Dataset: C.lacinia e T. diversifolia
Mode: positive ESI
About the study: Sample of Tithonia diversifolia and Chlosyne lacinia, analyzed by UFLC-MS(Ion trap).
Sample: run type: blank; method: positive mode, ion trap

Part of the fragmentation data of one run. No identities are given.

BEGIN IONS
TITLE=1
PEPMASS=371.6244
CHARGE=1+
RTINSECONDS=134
128.8256 28
129.1579 999
147.1708 739
218.0542 22
223.1903 28
240.8420 84
241.2675 182
259.2395 251
328.8668 17
354.2517 41
355.1602 135
356.2732 18
END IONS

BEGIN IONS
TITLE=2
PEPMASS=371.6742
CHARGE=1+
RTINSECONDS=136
147.1517 999
157.1484 15
187.2428 48
219.1169 54
231.2421 28
240.8113 64
241.2181 637
259.2857 733
270.0546 29
284.9926 29
354.3577 55
355.0869 34
356.0856 13
END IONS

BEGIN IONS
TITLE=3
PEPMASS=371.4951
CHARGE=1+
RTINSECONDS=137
147.1746 999
241.1771 151
246.1168 61
258.7245 12
259.2752 569
336.1570 52
353.3046 32
354.2317 72
355.1770 66
356.1482 25
END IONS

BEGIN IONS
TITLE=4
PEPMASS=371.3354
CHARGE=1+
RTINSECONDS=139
129.1501 999
131.1170 20
218.1480 10
241.2787 108
259.2585 485
264.2101 11
282.2108 39
315.3038 15
354.2613 104
355.1375 89
355.2834 14
END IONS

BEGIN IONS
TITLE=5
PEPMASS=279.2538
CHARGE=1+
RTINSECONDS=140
149.1505 999
159.1794 13
167.0676 47
186.8981 41
199.0232 22
201.1433 124
205.1281 280
209.0846 18
215.2108 129
219.0595 436
219.2051 39
223.1313 21
243.1601 69
261.2105 32
END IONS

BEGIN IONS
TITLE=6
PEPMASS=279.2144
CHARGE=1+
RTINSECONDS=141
149.0905 999
154.0854 27
167.2028 11
201.0199 80
204.2402 13
205.1083 444
215.1056 44
219.1606 330
223.1695 65
260.2739 14
END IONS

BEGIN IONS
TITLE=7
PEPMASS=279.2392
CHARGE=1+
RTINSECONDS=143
149.1283 999
166.9917 21
177.0937 19
191.1169 20
197.1797 32
201.0632 94
205.1213 323
215.1892 29
219.1622 513
223.1146 38
243.2426 31
247.2107 30
251.0549 14
261.2020 26
END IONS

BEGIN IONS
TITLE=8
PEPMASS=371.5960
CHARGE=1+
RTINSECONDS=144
146.8377 67
147.1476 999
175.1168 26
223.2730 87
231.1794 61
241.2556 720
259.2487 921
335.1795 22
354.2947 55
355.1797 75
END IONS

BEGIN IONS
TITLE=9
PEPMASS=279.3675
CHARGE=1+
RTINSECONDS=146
149.1067 999
191.1065 79
201.0863 112
204.7922 260
205.0783 538
206.2107 50
219.1036 999
222.2416 12
223.1626 34
261.1787 18
END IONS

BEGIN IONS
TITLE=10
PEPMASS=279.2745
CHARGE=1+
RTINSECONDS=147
149.1373 999
199.1169 15
201.1147 29
205.1280 354
218.2108 13
219.1163 414
223.1493 19
238.0232 41
243.2109 14
END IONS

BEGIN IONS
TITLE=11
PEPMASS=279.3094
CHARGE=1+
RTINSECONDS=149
121.1169 16
149.1343 999
161.1478 15
187.2421 17
201.1774 73
205.1441 297
219.1240 670
223.1877 42
225.1796 14
255.9607 27
261.2733 47
END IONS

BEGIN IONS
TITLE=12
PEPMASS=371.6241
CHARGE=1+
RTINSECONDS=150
129.1471 999
147.1756 621
147.8499 19
193.1195 14
205.2107 26
240.9730 33
241.2454 106
259.2553 447
267.2106 19
354.2172 44
355.1076 72
END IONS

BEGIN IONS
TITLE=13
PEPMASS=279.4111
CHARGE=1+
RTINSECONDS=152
137.1173 14
149.1389 999
167.1170 55
191.2059 22
201.1488 112
203.1171 10
205.1343 646
215.1760 41
219.1454 733
223.1105 43
238.0856 15
243.2225 50
257.7490 11
261.2646 90
END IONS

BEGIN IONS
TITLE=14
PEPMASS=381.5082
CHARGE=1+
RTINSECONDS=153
157.1814 105
169.1735 356
173.1826 91
181.2099 367
187.2181 104
197.1654 316
201.1770 218
215.1656 660
225.1231 227
243.1838 999
257.2071 88
261.1767 628
275.1642 216
279.2237 178
END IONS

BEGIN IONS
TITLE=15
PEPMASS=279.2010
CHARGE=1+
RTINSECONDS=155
149.1210 999
167.0796 58
191.2281 21
197.1114 62
201.1727 67
204.2106 15
205.1250 326
206.1506 35
215.1485 10
219.1438 393
223.0544 37
231.1477 12
243.2491 28
263.0863 20
END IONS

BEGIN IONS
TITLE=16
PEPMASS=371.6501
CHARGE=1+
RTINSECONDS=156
147.1705 999
241.2612 628
259.2500 555
260.3033 52
270.1478 10
284.1803 22
353.3989 20
354.2954 59
355.1318 111
END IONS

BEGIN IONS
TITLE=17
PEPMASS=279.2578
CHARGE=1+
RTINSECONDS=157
149.1257 999
163.2107 16
191.1482 15
201.1497 79
204.0546 31
205.1456 419
215.0234 14
219.1661 567
221.2417 14
223.0858 32
233.1580 44
261.1301 82
END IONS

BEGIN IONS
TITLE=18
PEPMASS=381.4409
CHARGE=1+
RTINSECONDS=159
145.1224 146
169.1870 195
181.2085 274
187.1941 109
197.2347 629
199.1440 110
201.1425 147
215.2061 800
225.1997 327
233.1967 125
243.1593 872
257.1086 125
261.1515 999
293.1708 175
END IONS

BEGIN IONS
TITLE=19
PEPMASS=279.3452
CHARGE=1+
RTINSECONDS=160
149.1226 999
167.0583 18
191.2031 64
201.0890 95
203.1712 12
205.0826 290
217.2107 37
219.1468 585
220.0538 16
223.1453 66
243.2293 34
END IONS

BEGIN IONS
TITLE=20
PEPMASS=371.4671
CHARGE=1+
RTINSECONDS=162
127.9609 19
129.1744 999
147.1373 554
151.1480 24
165.0855 45
241.2603 148
259.2813 240
283.3046 21
354.2196 44
355.0555 65
END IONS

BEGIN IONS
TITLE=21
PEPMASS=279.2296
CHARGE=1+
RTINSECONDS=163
149.0948 999
201.1500 104
205.1391 447
215.0804 11
217.1550 25
219.1238 539
223.2420 20
237.0851 10
243.2044 82
END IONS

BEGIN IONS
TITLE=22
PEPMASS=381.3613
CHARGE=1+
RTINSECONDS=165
157.1987 195
169.2142 285
179.1855 184
181.1611 278
187.2113 215
197.1868 331
199.1801 252
201.1590 216
215.2108 755
225.2231 190
243.1810 999
261.1980 637
275.1314 330
293.2030 290
END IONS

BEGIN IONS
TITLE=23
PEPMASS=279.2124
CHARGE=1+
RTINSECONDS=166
145.1168 32
149.1263 999
150.1172 19
167.0634 21
169.1170 12
201.2026 70
203.8090 20
205.0764 454
217.2106 35
219.1236 695
225.1797 43
243.1017 43
249.0230 32
261.2549 37
END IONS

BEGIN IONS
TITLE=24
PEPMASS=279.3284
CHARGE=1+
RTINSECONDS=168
145.0850 12
149.1394 999
165.1167 13
191.1091 45
201.0968 140
205.1695 467
215.1786 12
219.1021 470
219.7729 14
223.2215 38
261.2285 25
269.9921 48
END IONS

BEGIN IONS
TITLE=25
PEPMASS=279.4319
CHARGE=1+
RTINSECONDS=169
147.1170 11
149.1391 999
161.1793 28
173.1480 11
201.1018 38
205.1171 534
215.1602 70
219.1294 366
223.2014 21
225.1821 30
243.2262 18
258.2732 73
261.2461 56
END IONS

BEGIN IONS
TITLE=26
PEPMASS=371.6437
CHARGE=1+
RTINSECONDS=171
147.1560 999
155.1485 25
219.2419 18
241.2068 322
259.2412 656
312.0546 27
354.1681 79
355.1639 67
356.1790 11
END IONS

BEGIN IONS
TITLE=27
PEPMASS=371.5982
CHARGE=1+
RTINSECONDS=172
147.1790 999
148.0856 36
204.0543 49
241.2417 203
259.2355 706
265.2417 19
283.1794 19
304.9015 28
310.3045 24
311.8661 10
350.0251 19
354.2429 131
355.1888 97
END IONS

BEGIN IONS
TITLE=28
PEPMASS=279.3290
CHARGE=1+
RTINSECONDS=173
123.1482 38
149.1281 999
177.1479 28
191.2155 30
201.0595 38
205.1369 457
219.1337 685
223.1515 131
243.2416 28
255.8358 38
257.0234 15
261.1482 11
END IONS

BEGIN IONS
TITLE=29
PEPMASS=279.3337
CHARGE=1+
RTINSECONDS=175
145.1794 25
149.1212 999
154.0857 37
159.1478 38
167.2106 24
173.1797 35
187.0759 42
201.2085 75
205.0849 393
219.1564 511
223.2071 59
260.9608 40
261.2326 73
END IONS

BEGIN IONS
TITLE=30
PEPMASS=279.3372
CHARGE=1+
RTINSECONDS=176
149.1296 999
160.2104 14
189.2419 43
191.1237 33
193.1790 17
201.1446 25
205.0573 452
205.2332 95
219.1310 855
223.1792 49
233.0535 11
237.2108 22
261.3047 36
END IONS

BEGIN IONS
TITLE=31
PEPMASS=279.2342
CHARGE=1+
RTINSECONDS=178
149.1113 999
167.0858 37
179.1168 12
191.1793 35
201.1416 107
205.1468 434
219.1582 334
224.0233 19
238.0233 12
247.2421 33
261.2963 26
END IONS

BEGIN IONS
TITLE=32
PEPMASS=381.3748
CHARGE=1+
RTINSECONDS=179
163.1664 155
173.2244 157
181.1795 285
187.1986 191
197.1595 504
199.2284 164
201.1912 334
205.1524 220
215.1767 643
225.1937 333
243.1599 999
261.1938 495
275.2317 326
293.2023 203
END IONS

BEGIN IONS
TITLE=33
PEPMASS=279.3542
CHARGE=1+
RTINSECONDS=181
149.1098 999
161.2107 17
167.1133 25
183.2113 38
184.2106 39
185.2108 37
189.2414 21
191.1240 50
201.1061 110
205.1095 485
219.1440 300
223.0952 40
243.1690 29
261.2087 32
END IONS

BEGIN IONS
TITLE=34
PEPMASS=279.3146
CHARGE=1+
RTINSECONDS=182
149.0903 999
173.1484 20
175.1730 32
187.1167 28
201.1650 21
205.1843 331
215.1818 22
219.1056 546
223.2076 144
243.2105 17
244.1178 11
261.1733 42
276.8984 25
END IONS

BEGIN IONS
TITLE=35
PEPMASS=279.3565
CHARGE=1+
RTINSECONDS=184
145.1788 15
149.1287 999
167.1171 21
181.1483 23
191.1685 19
201.1521 46
205.1582 301
209.1479 15
215.0574 15
216.2420 38
219.1004 739
237.1016 39
261.1791 29
END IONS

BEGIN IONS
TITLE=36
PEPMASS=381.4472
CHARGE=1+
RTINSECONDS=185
133.0566 104
179.1667 129
187.1807 112
197.2310 510
199.2540 218
201.1741 236
215.1730 580
217.1858 127
225.1824 471
243.1391 999
261.1837 764
275.1579 314
279.2092 142
293.1857 171
END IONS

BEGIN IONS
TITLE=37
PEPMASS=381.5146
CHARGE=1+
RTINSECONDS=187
163.1728 104
181.1797 187
187.1952 148
197.1716 490
199.2009 205
201.1928 138
215.2090 608
225.1720 301
243.1799 999
247.2075 140
261.1816 688
275.2209 215
279.1749 137
293.2126 267
END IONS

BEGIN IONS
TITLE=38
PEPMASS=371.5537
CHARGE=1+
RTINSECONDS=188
147.1586 999
193.2108 79
241.3064 445
258.9619 72
259.2712 728
311.8015 12
354.1793 32
354.4034 60
355.2017 149
END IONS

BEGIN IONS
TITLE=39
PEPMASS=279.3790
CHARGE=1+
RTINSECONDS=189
149.1092 999
150.0856 16
166.2107 14
167.1008 11
187.0858 12
197.2109 22
201.0408 84
205.1253 522
215.1795 27
219.1348 445
222.2420 29
223.1812 57
237.9934 10
241.9923 28
END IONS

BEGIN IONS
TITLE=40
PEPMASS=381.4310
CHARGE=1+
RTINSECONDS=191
161.2080 105
173.1663 120
181.1601 272
187.2310 204
197.1429 321
199.1949 162
201.1500 174
215.1682 893
225.1550 272
233.1499 129
243.1684 999
261.1843 842
275.1872 226
293.1722 164
END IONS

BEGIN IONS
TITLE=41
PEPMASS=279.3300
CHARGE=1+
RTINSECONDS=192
149.1219 999
191.1796 17
197.0545 12
201.1311 115
205.1470 324
215.1552 17
219.1496 602
219.9294 16
223.1401 45
233.1795 33
243.2107 13
261.2300 20
264.9611 27
END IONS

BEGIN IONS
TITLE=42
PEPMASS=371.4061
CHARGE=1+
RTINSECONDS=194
129.1560 999
139.1790 10
147.1443 500
223.2009 87
241.2498 279
259.2458 271
339.3045 15
354.3418 64
355.1484 103
END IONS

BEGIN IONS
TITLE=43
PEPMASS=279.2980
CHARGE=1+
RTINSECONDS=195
149.1351 999
155.1794 23
167.1164 12
197.1790 14
201.0958 67
203.0856 27
205.1703 415
215.1954 43
219.1366 506
225.1795 21
233.1794 14
260.0233 23
260.2545 15
261.1830 50
END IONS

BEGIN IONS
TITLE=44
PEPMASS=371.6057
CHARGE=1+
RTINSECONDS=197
129.1642 999
147.1492 606
241.1946 190
259.2426 401
269.0043 27
271.1479 14
283.1484 18
332.9602 13
353.4295 25
354.2219 30
355.0741 58
END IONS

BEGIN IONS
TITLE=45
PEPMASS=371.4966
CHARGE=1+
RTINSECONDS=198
131.1469 27
143.1795 132
148.0543 94
240.7936 83
241.2490 751
247.2731 48
259.2810 999
285.0864 131
305.3044 55
354.3326 57
355.1935 320
END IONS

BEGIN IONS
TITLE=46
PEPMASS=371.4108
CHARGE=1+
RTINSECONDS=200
129.1501 999
141.1171 15
147.1458 617
147.9423 18
157.0243 19
241.3020 136
259.2565 225
314.3048 20
353.2425 13
354.2640 89
END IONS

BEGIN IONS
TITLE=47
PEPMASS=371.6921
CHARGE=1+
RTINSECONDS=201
129.1706 999
147.1653 882
148.0563 72
223.1790 13
240.8685 11
241.2586 232
249.1480 12
259.2459 595
287.2111 25
309.3360 20
316.2421 14
353.4243 63
354.3359 17
355.1519 67
END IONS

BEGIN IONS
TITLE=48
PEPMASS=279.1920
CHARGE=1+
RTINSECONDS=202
149.1109 999
177.1783 10
183.1483 11
191.1175 112
197.1793 31
201.0939 109
205.1398 414
215.1598 40
219.1117 441
260.8669 38
261.1798 37
261.8724 26
END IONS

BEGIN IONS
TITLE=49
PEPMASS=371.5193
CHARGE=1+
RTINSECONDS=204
129.1564 999
147.1696 535
193.1481 18
223.1795 12
241.2523 140
247.2731 20
259.2684 309
353.3397 13
354.3309 40
355.1069 133
356.3362 16
END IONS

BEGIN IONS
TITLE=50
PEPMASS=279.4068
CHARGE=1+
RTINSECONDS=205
141.1171 14
149.1031 999
167.0456 49
187.2027 22
190.9653 14
191.2463 18
199.2422 19
201.0295 67
205.1295 477
215.1753 39
219.1381 601
243.2106 19
255.8626 20
261.1921 42
END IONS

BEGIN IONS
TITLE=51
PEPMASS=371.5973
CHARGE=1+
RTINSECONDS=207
111.1456 999
147.1465 765
203.2108 34
222.9918 20
241.2428 404
259.2645 654
265.3028 11
354.2672 115
355.1999 146
356.1534 10
END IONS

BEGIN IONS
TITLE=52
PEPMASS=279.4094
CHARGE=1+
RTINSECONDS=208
121.1166 11
149.0828 999
167.0653 41
191.2109 32
201.1725 127
205.1640 345
219.1108 525
223.1855 41
END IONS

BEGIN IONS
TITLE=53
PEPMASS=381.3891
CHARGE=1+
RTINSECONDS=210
169.1720 347
179.1902 141
181.1804 282
187.1804 138
197.1503 327
199.1479 153
201.1154 171
205.1297 120
215.1581 755
225.2039 268
243.1682 999
247.1475 159
261.1905 975
275.1880 385
END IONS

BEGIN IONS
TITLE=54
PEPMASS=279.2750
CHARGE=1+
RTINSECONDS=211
149.1276 999
167.1479 16
171.1482 39
201.0958 32
205.1086 284
215.1169 19
219.0883 364
223.1105 18
243.1570 12
250.9920 17
END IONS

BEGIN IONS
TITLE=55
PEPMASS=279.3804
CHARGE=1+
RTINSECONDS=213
149.1291 999
173.0858 28
190.1170 26
201.1213 125
204.7954 84
205.1450 302
215.1170 51
219.1295 591
221.1481 22
223.1423 36
233.2330 54
237.8681 43
259.2106 18
261.2976 38
END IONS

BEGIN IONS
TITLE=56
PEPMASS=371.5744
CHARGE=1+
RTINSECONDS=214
129.1667 999
143.1803 33
147.1458 528
240.8433 79
241.2383 181
259.2754 731
286.1171 28
354.2723 14
355.1417 16
END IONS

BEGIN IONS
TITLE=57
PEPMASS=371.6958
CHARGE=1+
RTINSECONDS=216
112.0857 24
129.1666 999
147.1829 474
148.0873 30
210.2419 18
223.2416 22
241.2635 245
259.2650 412
267.1481 25
293.1609 13
299.2106 45
354.3332 46
355.2681 33
356.2110 18
END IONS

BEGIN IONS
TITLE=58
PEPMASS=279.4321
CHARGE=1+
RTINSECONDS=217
149.1008 999
151.1795 27
177.2104 42
187.1163 20
191.1813 52
201.1403 104
205.1331 349
215.2004 27
217.2732 40
219.1279 494
223.1603 97
224.9920 68
243.1624 62
261.2732 48
END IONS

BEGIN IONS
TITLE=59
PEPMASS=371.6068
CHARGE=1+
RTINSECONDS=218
147.1454 999
219.1790 12
223.2729 51
240.2472 39
240.9508 98
241.2487 311
259.2368 522
335.3976 10
336.3053 52
354.1368 39
354.3330 22
355.1717 87
END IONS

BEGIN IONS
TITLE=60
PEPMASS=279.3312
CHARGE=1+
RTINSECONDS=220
149.1195 999
173.1480 15
199.2419 34
201.1687 68
205.0957 489
215.2448 15
219.1416 442
243.1403 20
250.3044 57
261.1483 30
END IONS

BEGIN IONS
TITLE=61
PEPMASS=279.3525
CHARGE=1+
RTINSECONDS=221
113.0951 19
149.1361 999
173.1169 26
197.1180 19
201.1676 35
205.1371 509
215.2107 45
219.1078 491
225.1791 12
233.2423 11
243.2082 69
261.2869 28
END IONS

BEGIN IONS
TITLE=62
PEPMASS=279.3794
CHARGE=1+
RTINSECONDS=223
149.1416 999
151.1790 22
163.1795 27
167.0387 46
191.1732 45
197.2102 19
201.1989 130
205.1262 406
219.1589 552
233.1171 28
236.1478 20
237.1792 22
243.1540 27
261.0687 23
END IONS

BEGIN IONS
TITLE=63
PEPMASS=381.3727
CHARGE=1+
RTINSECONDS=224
161.1725 144
169.2038 290
181.1630 316
187.1429 284
197.1934 595
199.2219 287
201.1350 156
215.2104 649
225.1602 617
243.1647 999
261.1691 931
275.2769 487
293.1704 175
363.3396 179
END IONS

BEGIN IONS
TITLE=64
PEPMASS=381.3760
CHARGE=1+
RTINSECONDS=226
173.2262 118
181.1508 345
197.1796 450
199.2068 138
215.1477 592
225.1645 381
233.1014 112
243.1724 999
247.1967 106
261.1876 652
275.1946 335
279.2274 149
293.2134 212
363.2276 113
END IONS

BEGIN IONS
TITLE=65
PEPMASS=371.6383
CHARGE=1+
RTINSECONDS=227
129.1340 999
239.7416 17
241.1446 206
259.2629 239
283.2093 53
353.3359 32
354.2129 29
355.0872 23
END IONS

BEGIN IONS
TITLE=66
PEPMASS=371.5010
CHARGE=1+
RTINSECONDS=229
143.1497 54
147.1383 999
241.2804 340
259.2462 507
269.0858 34
289.2795 73
329.9921 29
354.2463 20
END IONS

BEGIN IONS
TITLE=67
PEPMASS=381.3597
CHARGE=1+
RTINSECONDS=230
173.1204 115
181.1443 230
197.2106 361
199.1754 96
201.1919 126
205.1523 75
215.1895 470
225.1805 287
233.2418 172
243.1717 999
247.1946 115
261.1981 569
275.2013 150
293.1371 117
END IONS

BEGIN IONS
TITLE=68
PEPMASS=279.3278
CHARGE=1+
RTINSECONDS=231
149.1156 999
163.1795 25
191.1963 40
201.1066 144
205.1945 611
209.1937 24
215.1734 20
219.1311 802
223.2367 47
233.2106 26
243.1479 20
255.8983 23
261.2107 11
262.3047 25
END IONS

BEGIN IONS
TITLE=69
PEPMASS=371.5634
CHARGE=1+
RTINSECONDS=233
147.1794 999
174.2108 25
189.1794 52
202.2419 20
223.2731 24
227.1168 29
241.2419 465
259.2678 625
354.3134 138
355.1982 78
END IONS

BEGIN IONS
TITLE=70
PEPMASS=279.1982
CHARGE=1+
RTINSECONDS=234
149.1183 999
167.1257 58
177.1478 18
181.1920 22
187.1517 20
189.2421 12
201.1197 85
205.1636 492
215.1233 33
218.8022 47
219.1423 569
220.1172 22
223.1574 31
261.2109 34
END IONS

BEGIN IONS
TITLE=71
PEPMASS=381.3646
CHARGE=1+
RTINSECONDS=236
143.1728 149
173.1882 187
181.1442 336
187.1942 244
197.2033 386
199.1596 331
201.1923 196
215.1652 431
225.1801 478
233.1952 125
243.1615 999
261.1640 683
275.2092 402
279.1633 135
END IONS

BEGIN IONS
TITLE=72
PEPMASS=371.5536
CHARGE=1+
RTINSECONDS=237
129.1475 999
147.1613 513
159.1479 17
205.1492 11
223.1478 15
241.2362 137
259.2598 426
354.4314 47
355.0722 38
355.2687 30
END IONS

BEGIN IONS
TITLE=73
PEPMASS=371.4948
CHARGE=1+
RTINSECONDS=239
147.1698 999
190.1168 29
217.2104 14
223.1363 139
240.9054 45
241.2270 413
259.2573 737
268.8981 16
310.3043 28
354.3358 80
355.0863 25
END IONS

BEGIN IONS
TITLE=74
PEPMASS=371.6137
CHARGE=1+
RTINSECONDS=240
147.1459 999
223.2417 11
240.8704 15
241.2173 338
245.2419 19
259.2453 791
264.3043 27
268.9597 10
283.2729 38
354.1203 36
354.3547 43
355.0795 45
END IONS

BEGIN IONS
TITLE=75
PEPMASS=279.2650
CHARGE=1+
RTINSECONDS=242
121.1170 15
149.1031 999
163.1482 37
171.2107 15
173.1837 11
189.1790 14
201.0772 76
204.2342 36
205.1580 354
215.1051 32
219.1310 985
223.1343 35
243.1766 19
END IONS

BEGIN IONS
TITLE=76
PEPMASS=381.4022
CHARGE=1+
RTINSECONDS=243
161.1078 130
171.1303 117
173.1715 240
181.1713 240
197.1589 338
199.2177 194
201.2211 177
215.1929 904
225.1560 199
229.1047 113
243.1794 999
261.2094 879
275.1903 293
293.2480 159
END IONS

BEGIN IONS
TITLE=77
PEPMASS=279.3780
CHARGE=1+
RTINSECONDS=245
149.1150 999
169.1478 18
173.1180 68
191.0874 12
201.1642 16
204.8260 193
205.0822 470
219.1312 523
233.1173 36
243.1795 20
261.1585 11
END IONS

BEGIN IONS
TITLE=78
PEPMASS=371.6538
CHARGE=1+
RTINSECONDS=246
113.1456 16
129.1709 999
147.1064 518
162.1670 20
239.1796 12
241.2340 144
255.3043 40
258.7772 33
259.2324 299
270.1168 12
354.2020 20
355.1165 125
355.8668 26
END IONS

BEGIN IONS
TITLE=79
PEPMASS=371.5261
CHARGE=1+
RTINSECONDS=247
112.9609 29
129.1696 999
147.1422 450
147.8673 14
202.2107 15
240.7790 47
240.9947 29
241.2697 75
259.2560 154
315.3671 15
354.2840 22
355.1486 21
END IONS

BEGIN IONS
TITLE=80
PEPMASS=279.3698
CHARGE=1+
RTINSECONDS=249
149.1125 999
173.0858 43
191.2420 31
201.1337 46
205.1351 444
219.1185 444
223.1960 40
261.1173 26
END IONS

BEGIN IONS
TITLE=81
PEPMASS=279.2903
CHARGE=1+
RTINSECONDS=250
149.1342 999
167.0548 25
171.0856 12
191.2106 33
197.1791 11
201.1110 93
205.0949 287
219.1665 500
223.1346 65
242.8977 10
243.2431 17
261.2643 66
END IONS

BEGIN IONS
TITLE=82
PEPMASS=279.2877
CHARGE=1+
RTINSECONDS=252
147.0541 25
149.1387 999
175.2104 31
189.0858 20
191.1347 52
201.1344 181
205.1125 609
215.1486 44
219.1611 587
242.9920 48
245.1483 43
261.2016 97
END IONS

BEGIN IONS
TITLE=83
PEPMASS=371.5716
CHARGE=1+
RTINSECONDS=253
147.1496 999
148.0240 65
161.2108 35
192.9919 11
240.2119 55
241.1841 296
245.2099 12
259.2404 551
347.9926 16
354.2715 111
END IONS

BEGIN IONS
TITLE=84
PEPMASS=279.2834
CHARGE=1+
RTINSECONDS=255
149.1160 999
167.1797 27
177.2102 13
191.1100 25
197.2106 32
201.0775 80
201.2464 28
205.1258 523
219.1539 354
243.2295 15
247.0858 20
261.1995 79
263.1794 30
END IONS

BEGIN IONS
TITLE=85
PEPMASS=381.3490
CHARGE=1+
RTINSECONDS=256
163.1299 154
169.2115 186
181.1551 377
197.1672 741
199.2459 138
201.1415 161
215.2202 909
225.1499 539
243.1763 999
247.1506 196
261.1682 892
275.1563 405
279.1434 343
293.3020 174
END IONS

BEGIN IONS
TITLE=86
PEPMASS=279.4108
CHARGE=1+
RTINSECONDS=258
149.1404 999
169.1477 16
187.2108 36
201.0894 29
205.1070 475
215.1909 52
219.1393 471
223.1481 32
261.2416 20
END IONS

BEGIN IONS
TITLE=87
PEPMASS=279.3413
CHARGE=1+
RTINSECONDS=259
128.9600 11
149.1124 999
197.1794 22
201.1405 133
205.1142 380
219.1363 456
223.1737 90
237.1795 28
260.9292 18
END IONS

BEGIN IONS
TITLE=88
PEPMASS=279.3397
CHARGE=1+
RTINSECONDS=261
149.1299 999
167.1481 34
173.1483 27
179.1790 11
201.1360 80
205.1315 285
215.1735 69
219.1465 772
223.2729 18
END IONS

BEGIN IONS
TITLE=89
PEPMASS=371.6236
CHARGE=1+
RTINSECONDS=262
147.1581 999
202.1476 14
223.2409 16
227.2106 94
241.2573 378
259.2824 933
315.3053 29
336.1836 55
354.2889 189
355.1348 92
END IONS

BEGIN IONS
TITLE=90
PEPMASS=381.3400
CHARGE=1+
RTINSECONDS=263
163.1755 114
171.1930 125
181.1453 411
184.2188 144
187.1769 180
197.1867 355
199.1627 260
201.0908 154
215.1957 608
225.1783 320
233.0963 110
243.1997 999
261.1360 663
275.1839 332
END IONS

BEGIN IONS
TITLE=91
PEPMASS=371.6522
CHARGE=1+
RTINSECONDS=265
129.1353 999
147.1947 552
223.2262 12
241.2134 192
245.1477 14
259.2725 460
305.0232 12
310.9920 12
354.1793 18
355.1189 18
END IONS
